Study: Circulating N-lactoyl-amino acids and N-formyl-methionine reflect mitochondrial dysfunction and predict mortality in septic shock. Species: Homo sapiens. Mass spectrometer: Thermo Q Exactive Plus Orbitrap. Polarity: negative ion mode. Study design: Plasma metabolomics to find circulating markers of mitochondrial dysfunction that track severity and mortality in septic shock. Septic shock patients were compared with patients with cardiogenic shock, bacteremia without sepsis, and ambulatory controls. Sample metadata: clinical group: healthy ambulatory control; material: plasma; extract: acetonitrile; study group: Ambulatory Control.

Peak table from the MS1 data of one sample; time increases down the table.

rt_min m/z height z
2.34 576.331 9.0e4 -
2.34 526.294 7.6e4 1
2.34 74.025 7.4e4 -
2.34 223.134 7.1e4 -
2.34 105.038 7.0e4 -
2.34 239.079 6.8e4 -
2.34 541.335 6.7e4 -
2.34 596.358 6.5e4 1
2.34 535.316 5.7e4 -
2.34 140.072 5.4e4 -
2.34 194.046 4.2e4 -
2.34 636.350 4.2e4 -
2.34 532.299 3.8e4 -
2.34 199.109 3.8e4 -
2.34 125.061 3.4e4 -
2.34 531.306 3.4e4 -
2.34 433.237 3.3e4 -
2.34 491.240 3.2e4 -
2.34 211.084 3.2e4 -
2.34 195.139 3.2e4 -
2.34 162.056 2.9e4 -
2.34 239.129 2.8e4 -
2.34 555.306 2.3e4 -
2.34 272.169 2.3e4 -
2.36 174.056 6.0e5 1
2.36 553.335 9.1e4 -
2.36 219.051 2.5e4 -
2.36 213.114 2.5e4 -
2.38 233.067 1.9e5 1
2.38 228.161 4.8e4 -
2.38 181.051 3.8e4 -
2.40 478.295 4.4e5 -
2.40 452.279 3.4e5 1
2.40 173.046 3.2e5 1
2.40 204.067 3.2e5 -
2.40 530.302 1.1e5 -
2.40 450.263 7.3e4 -
2.40 275.056 7.3e4 -
2.40 203.129 3.4e4 -
2.40 277.156 2.8e4 -
2.40 431.219 2.5e4 -
2.40 503.323 2.4e4 -
2.40 277.053 2.3e4 -
2.42 526.316 2.1e5 1
2.42 113.025 2.1e5 1
2.42 236.093 1.0e5 -
2.42 127.040 9.9e4 -
2.42 498.263 7.7e4 -
2.42 474.263 5.6e4 -
2.42 379.190 5.0e4 -
2.42 540.366 5.0e4 -
2.42 209.023 3.5e4 -
2.42 217.036 2.9e4 -
2.42 158.028 2.5e4 -
2.42 135.097 2.5e4 -
2.42 158.989 2.4e4 -
2.44 509.300 3.5e4 -
2.46 146.966 9.1e4 -
2.46 101.981 3.2e4 -
2.46 119.947 3.1e4 -
2.46 297.171 2.6e4 -
2.48 169.124 1.0e5 -
2.48 250.020 9.6e4 -
2.48 92.928 3.5e4 -
2.48 74.962 2.8e4 -
2.50 224.057 1.6e5 -
2.50 223.001 4.0e4 -
2.50 528.295 3.1e4 -
2.53 187.024 2.1e5 -
2.53 166.039 1.3e5 -
2.53 263.044 9.4e4 -
2.53 353.073 7.4e4 -
2.53 173.987 5.3e4 -
2.53 142.996 4.9e4 -
2.53 258.044 4.7e4 -
2.53 180.067 2.9e4 -
2.53 139.040 2.8e4 -
2.53 192.973 2.5e4 -
2.55 90.019 3.9e5 -
2.55 145.051 1.9e5 -
2.55 98.967 6.5e4 -
2.55 182.989 6.5e4 -
2.55 227.068 6.4e4 -
2.55 122.037 4.8e4 -
2.55 85.066 4.7e4 -
2.55 184.000 4.4e4 -
2.55 227.017 4.1e4 -
2.55 269.027 4.1e4 -
2.55 175.985 3.7e4 -
2.55 265.041 3.0e4 -
2.55 201.113 2.5e4 -
2.55 319.192 2.5e4 -
2.57 195.066 5.9e5 1
2.57 218.031 3.1e5 -
2.57 76.970 2.5e5 -
2.57 99.007 2.5e5 -
2.57 176.984 1.9e5 -
2.57 173.958 1.2e5 -
2.57 134.973 1.1e5 -
2.57 202.109 8.4e4 -
